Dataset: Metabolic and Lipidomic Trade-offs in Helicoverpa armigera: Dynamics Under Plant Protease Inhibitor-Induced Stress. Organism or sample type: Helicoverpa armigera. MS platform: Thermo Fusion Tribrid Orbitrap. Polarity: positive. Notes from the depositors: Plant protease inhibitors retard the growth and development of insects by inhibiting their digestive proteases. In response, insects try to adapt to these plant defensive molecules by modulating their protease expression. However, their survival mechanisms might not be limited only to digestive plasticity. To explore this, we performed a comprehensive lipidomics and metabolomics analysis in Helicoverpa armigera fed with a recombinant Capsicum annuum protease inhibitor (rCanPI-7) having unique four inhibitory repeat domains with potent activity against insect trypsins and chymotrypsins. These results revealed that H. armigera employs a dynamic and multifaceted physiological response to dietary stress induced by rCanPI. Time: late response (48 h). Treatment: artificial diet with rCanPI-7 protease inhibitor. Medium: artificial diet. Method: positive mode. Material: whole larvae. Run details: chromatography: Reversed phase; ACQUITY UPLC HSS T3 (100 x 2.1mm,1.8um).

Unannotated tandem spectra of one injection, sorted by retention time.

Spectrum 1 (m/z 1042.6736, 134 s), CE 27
184.072 [999], 185.076 [250], 186.076 [128], 520.337 [38], 521.340 [74], 522.342 [69], 523.345 [36]

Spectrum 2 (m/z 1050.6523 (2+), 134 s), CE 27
104.106 [172], 146.981 [96], 173.503 [92], 184.072 [999], 198.088 [89], 337.272 [207], 483.245 [398], 520.336 [431], 542.318 [779], 543.322 [78]

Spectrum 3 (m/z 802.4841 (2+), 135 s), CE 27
86.096 [86], 146.981 [301], 173.495 [73], 173.504 [112], 337.271 [122], 359.253 [46], 483.245 [779], 484.248 [180], 542.318 [999], 543.321 [199]

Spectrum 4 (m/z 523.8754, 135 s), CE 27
86.096 [42], 184.072 [999], 185.076 [553], 186.076 [685], 187.080 [151]

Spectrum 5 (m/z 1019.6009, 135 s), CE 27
86.096 [68], 146.981 [404], 184.072 [82], 337.271 [150], 359.253 [74], 483.245 [999], 542.318 [813]

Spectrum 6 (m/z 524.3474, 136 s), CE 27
86.096 [41], 184.072 [932], 185.076 [625], 186.076 [979], 187.080 [391], 188.081 [94], 339.287 [999], 506.338 [46], 524.348 [37]

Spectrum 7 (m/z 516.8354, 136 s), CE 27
104.106 [226], 146.981 [211], 179.981 [647], 325.787 [157], 337.272 [333], 455.184 [464], 456.187 [266], 457.230 [494], 473.194 [999], 474.200 [236]

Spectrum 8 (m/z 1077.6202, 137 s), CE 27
86.096 [44], 148.830 [32], 148.843 [47], 148.853 [31], 162.955 [118], 337.271 [999], 338.275 [644], 499.219 [391], 558.292 [411]

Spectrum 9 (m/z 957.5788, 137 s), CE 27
337.271 [983], 338.275 [999], 339.277 [456]

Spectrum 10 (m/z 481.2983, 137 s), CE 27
81.069 [42], 95.085 [46], 96.088 [30], 309.297 [102], 337.271 [77], 338.275 [637], 339.278 [273], 340.280 [999]

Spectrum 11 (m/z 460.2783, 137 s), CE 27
130.026 [336], 155.009 [999], 170.794 [321], 263.235 [477], 286.870 [366], 306.277 [491], 312.004 [387], 408.366 [402], 408.403 [433]

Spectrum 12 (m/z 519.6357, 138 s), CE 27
184.072 [999]

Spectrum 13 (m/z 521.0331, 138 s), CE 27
86.096 [32], 184.072 [999], 185.075 [152]

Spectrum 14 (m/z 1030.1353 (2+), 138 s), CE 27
104.106 [63], 146.981 [89], 173.499 [90], 184.072 [999], 483.245 [334], 484.247 [42], 520.336 [346], 521.340 [53], 542.318 [661], 543.321 [112]

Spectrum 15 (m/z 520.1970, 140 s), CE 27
184.072 [999]

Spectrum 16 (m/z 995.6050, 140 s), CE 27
86.096 [35], 104.106 [37], 124.999 [37], 184.072 [999], 406.197 [32], 518.321 [38], 520.336 [100]

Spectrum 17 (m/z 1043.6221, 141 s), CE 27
184.072 [999], 185.076 [139], 186.076 [98], 520.336 [79], 522.342 [39]

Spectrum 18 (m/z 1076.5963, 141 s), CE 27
337.271 [999]

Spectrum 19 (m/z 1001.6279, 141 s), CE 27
184.072 [465], 185.076 [77], 186.076 [63], 337.271 [999], 339.287 [42]

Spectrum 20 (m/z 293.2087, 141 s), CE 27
81.069 [36], 95.085 [42], 101.059 [23], 107.085 [10], 109.100 [17], 149.022 [15], 161.131 [10], 163.111 [10], 173.132 [10], 293.209 [999]

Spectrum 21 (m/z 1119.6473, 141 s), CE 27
86.096 [32], 184.072 [999], 185.076 [62], 407.144 [40], 407.174 [32], 429.114 [32], 520.337 [50], 521.339 [41], 533.334 [32], 564.483 [31]

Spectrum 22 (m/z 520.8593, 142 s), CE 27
86.096 [30], 184.072 [999], 185.075 [31]

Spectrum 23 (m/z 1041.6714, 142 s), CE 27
184.072 [999], 185.076 [182], 186.076 [57], 520.336 [60], 521.340 [86], 522.342 [58]

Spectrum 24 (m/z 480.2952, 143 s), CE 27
95.085 [33], 308.293 [82], 337.272 [276], 338.275 [207], 339.278 [999]

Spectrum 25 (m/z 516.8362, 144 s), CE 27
136.939 [142], 146.981 [155], 179.981 [771], 319.193 [147], 337.272 [181], 455.183 [663], 456.188 [293], 457.229 [218], 473.195 [999], 474.201 [357]

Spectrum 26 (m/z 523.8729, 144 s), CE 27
86.096 [48], 104.106 [39], 184.072 [999], 185.076 [545], 186.076 [656], 187.080 [152], 339.287 [983], 505.335 [34]

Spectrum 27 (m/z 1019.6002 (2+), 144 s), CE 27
146.981 [83], 173.498 [36], 184.072 [35], 483.245 [486], 542.318 [999]

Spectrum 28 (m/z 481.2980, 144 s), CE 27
81.069 [34], 95.085 [43], 309.296 [210], 337.271 [72], 338.275 [648], 339.278 [279], 340.280 [999]

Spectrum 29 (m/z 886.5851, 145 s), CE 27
337.271 [999]

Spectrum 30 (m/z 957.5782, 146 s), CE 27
337.271 [998], 338.275 [999], 339.278 [479]

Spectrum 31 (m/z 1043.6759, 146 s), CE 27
104.106 [62], 184.072 [999], 185.076 [110], 186.076 [78], 502.325 [42], 520.336 [147], 521.341 [30], 522.342 [48], 523.346 [32]

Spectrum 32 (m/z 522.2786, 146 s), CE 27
104.106 [94], 105.110 [30], 184.072 [999], 185.076 [407], 186.076 [287], 504.332 [48]

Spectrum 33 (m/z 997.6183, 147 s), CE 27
104.106 [86], 184.072 [999], 502.326 [67], 520.336 [263]

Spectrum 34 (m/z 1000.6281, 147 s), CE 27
104.106 [112], 184.072 [999], 185.076 [263], 186.076 [151], 337.271 [54], 338.275 [33], 520.337 [58], 521.339 [135], 522.342 [117], 523.345 [72]

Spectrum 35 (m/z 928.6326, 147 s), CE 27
104.106 [106], 184.072 [999], 502.326 [58], 520.336 [220]

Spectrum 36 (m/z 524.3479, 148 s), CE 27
184.072 [59], 185.076 [37], 186.076 [62], 339.287 [999]

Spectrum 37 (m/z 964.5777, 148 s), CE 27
337.271 [999]

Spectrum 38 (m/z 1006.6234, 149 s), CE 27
86.096 [43], 104.106 [237], 146.981 [36], 184.072 [999], 483.245 [149], 502.326 [86], 520.336 [310], 542.319 [105]

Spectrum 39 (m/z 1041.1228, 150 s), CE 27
104.107 [183], 184.072 [999], 185.076 [113], 502.326 [54], 503.330 [55], 520.337 [225], 521.340 [236]

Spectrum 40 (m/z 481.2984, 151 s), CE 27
81.069 [47], 95.085 [48], 96.088 [30], 307.281 [35], 308.293 [41], 309.296 [265], 337.271 [75], 338.275 [666], 339.278 [284], 340.280 [999]

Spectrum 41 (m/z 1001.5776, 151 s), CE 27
104.106 [90], 184.072 [330], 185.076 [55], 186.076 [37], 337.271 [999], 339.287 [69], 460.279 [34], 482.321 [44], 520.337 [48], 522.341 [37]

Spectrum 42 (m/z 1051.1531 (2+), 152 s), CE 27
104.106 [999], 173.500 [194], 184.072 [761], 198.087 [115], 483.245 [309], 502.326 [130], 520.336 [544], 534.353 [108], 542.318 [625], 790.987 [84]

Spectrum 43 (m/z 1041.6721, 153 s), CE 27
104.106 [268], 105.110 [47], 184.072 [999], 185.076 [181], 186.076 [59], 502.326 [42], 503.329 [52], 520.336 [174], 521.340 [263], 522.342 [168]

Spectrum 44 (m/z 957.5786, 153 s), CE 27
263.235 [33], 337.271 [992], 338.275 [999], 339.277 [493], 460.280 [39], 461.282 [58], 462.284 [39], 478.290 [53], 479.294 [48], 480.295 [43]

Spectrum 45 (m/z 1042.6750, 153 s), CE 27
104.106 [289], 105.110 [67], 184.072 [999], 185.076 [221], 186.076 [132], 503.330 [49], 520.336 [123], 521.339 [238], 522.342 [214], 523.345 [96]

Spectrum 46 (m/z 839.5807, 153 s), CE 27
431.285 [999]

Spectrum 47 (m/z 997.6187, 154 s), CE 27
104.106 [222], 184.072 [999], 502.326 [114], 520.336 [488]

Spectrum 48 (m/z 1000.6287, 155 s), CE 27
104.106 [261], 184.072 [999], 185.076 [278], 186.076 [141], 337.271 [70], 503.328 [67], 520.337 [90], 521.339 [226], 522.342 [212], 523.344 [108]

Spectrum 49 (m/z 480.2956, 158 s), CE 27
95.085 [36], 308.294 [97], 337.271 [266], 338.275 [212], 339.278 [999]

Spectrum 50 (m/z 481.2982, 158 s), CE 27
81.069 [37], 95.085 [39], 264.238 [38], 307.280 [35], 308.292 [32], 309.296 [198], 337.271 [98], 338.275 [655], 339.278 [292], 340.280 [999]

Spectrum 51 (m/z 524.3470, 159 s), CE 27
88.039 [54], 106.049 [38], 155.009 [46], 184.072 [41], 186.076 [47], 265.251 [49], 339.287 [999], 352.282 [37]

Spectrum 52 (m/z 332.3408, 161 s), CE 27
88.075 [10], 106.086 [11], 107.089 [7], 314.330 [38], 332.341 [999]

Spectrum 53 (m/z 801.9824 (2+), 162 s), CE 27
86.096 [73], 104.106 [336], 146.981 [194], 173.496 [80], 173.506 [55], 337.271 [87], 483.245 [862], 484.249 [67], 542.318 [999], 543.322 [106]

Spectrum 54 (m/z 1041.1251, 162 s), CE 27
86.096 [31], 104.106 [179], 184.072 [999], 185.076 [106], 483.245 [54], 502.326 [49], 503.329 [47], 520.336 [211], 521.340 [216], 542.319 [43]

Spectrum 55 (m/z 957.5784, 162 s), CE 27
263.234 [33], 306.275 [32], 337.271 [999], 338.251 [55], 338.275 [896], 339.277 [432], 461.282 [50], 478.291 [40], 479.294 [59], 480.295 [39]

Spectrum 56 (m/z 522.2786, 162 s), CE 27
86.096 [31], 104.107 [205], 105.110 [67], 184.072 [999], 185.076 [408], 186.076 [283], 337.272 [37], 504.332 [82]

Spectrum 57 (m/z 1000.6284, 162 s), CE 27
104.106 [219], 184.072 [999], 185.076 [278], 186.076 [129], 337.271 [105], 520.336 [102], 521.339 [172], 522.252 [247], 522.343 [189], 523.257 [227]

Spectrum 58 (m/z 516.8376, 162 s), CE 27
104.106 [224], 142.177 [122], 146.981 [265], 179.981 [162], 405.252 [121], 455.184 [769], 456.187 [200], 457.230 [556], 473.195 [999], 474.199 [320]

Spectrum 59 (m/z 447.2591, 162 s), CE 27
91.057 [324], 148.840 [240], 148.851 [159], 343.013 [164], 344.223 [775], 361.023 [999], 362.234 [821], 386.235 [334], 403.262 [184], 447.258 [929]

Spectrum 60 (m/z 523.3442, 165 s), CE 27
86.096 [37], 104.106 [218], 105.110 [97], 184.072 [999], 185.076 [535], 186.076 [627], 187.080 [131], 338.275 [89], 505.335 [90], 523.345 [132]
